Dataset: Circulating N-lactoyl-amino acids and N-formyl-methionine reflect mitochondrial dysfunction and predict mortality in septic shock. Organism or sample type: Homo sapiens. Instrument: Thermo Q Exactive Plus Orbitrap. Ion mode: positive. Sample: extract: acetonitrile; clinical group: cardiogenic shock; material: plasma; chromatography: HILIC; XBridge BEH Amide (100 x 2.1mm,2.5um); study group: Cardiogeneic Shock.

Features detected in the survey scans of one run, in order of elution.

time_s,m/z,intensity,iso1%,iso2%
242,602.117,1.2e5,-,-
242,636.395,1.0e5,-,-
242,73.076,1.0e5,-,-
242,536.250,8.2e4,-,-
242,618.332,7.1e4,-,-
242,199.001,4.4e4,-,-
243,157.076,7.3e5,-,-
243,80.049,4.7e5,-,-
243,781.802,4.1e5,93,-
243,158.084,2.1e5,-,-
243,612.873,2.1e5,54,-
243,634.886,2.0e5,87,-
243,645.893,1.8e5,72,-
243,517.330,1.8e5,-,-
243,825.828,1.7e5,157,-
243,656.898,1.6e5,-,-
243,840.503,1.5e5,119,-
243,636.145,1.5e5,-,-
243,613.123,1.2e5,-,-
243,589.301,1.1e5,-,-
244,206.095,1.0e6,-,-
244,170.060,8.0e5,-,-
244,91.054,6.0e5,-,-
244,431.168,5.9e5,26,-
244,143.073,4.3e5,-,-
244,219.076,3.8e5,-,-
244,142.065,3.4e5,-,-
244,115.054,3.3e5,-,-
244,796.476,3.2e5,82,-
244,797.820,3.2e5,103,-
244,189.068,3.1e5,-,-
244,201.065,3.0e5,-,-
244,812.494,2.4e5,101,-
244,218.092,2.4e5,-,-
244,701.203,2.2e5,40,-
244,176.128,2.2e5,-,-
244,160.076,2.2e5,-,-
244,635.136,1.9e5,-,-
244,855.178,1.7e5,106,-
244,74.023,1.6e5,-,-
244,138.055,1.4e5,-,-
244,228.076,1.4e5,-,-
244,871.196,1.3e5,-,-
244,668.405,1.2e5,-,-
244,614.131,1.2e5,-,-
244,869.853,1.1e5,128,-
244,690.420,1.1e5,-,-
244,884.527,1.1e5,-,-
244,380.256,8.9e4,-,-
244,378.088,8.6e4,-,-
244,615.291,8.3e4,-,-
244,117.070,6.8e4,-,-
245,475.132,5.2e5,18,-
245,117.057,4.9e5,-,-
245,340.132,4.8e5,21,-
245,453.151,3.8e5,-,-
245,452.277,3.7e5,-,-
245,583.254,3.3e5,-,-
245,759.286,3.1e5,44,-
245,221.092,2.9e5,-,-
245,314.149,2.9e5,-,-
245,679.221,2.6e5,-,-
245,305.186,2.6e5,-,-
245,657.400,2.3e5,-,-
245,760.583,2.2e5,69,-
245,625.138,2.2e5,-,-
245,607.311,1.9e5,41,-
245,782.567,1.8e5,-,-
245,668.155,1.6e5,-,-
245,355.004,1.6e5,-,-
245,657.149,1.5e5,71,-
245,474.290,1.4e5,-,-
245,300.134,1.3e5,-,-
245,669.163,1.2e5,-,-
245,603.125,9.5e4,-,-
245,810.598,8.1e4,-,-
245,246.123,7.8e4,-,-
245,89.038,6.9e4,-,-
245,87.055,6.5e4,-,-
246,386.238,1.1e6,42,-
246,408.251,1.0e6,29,-
246,710.415,6.5e5,33,-
246,430.264,5.6e5,50,-
246,450.261,5.4e5,56,-
246,303.170,4.2e5,-,-
246,472.275,3.7e5,45,-
246,355.711,3.4e5,33,-
246,93.070,3.3e5,-,-
246,754.440,3.2e5,-,-
246,679.410,3.1e5,-,-
246,513.299,2.9e5,-,-
246,362.114,2.9e5,-,-
246,353.170,2.5e5,-,-
246,786.599,2.5e5,-,-
246,494.288,2.4e5,-,-
246,759.572,2.4e5,-,-
246,307.143,2.3e5,-,-
246,417.165,2.1e5,-,-
246,690.169,2.0e5,-,-
246,124.039,1.8e5,-,-
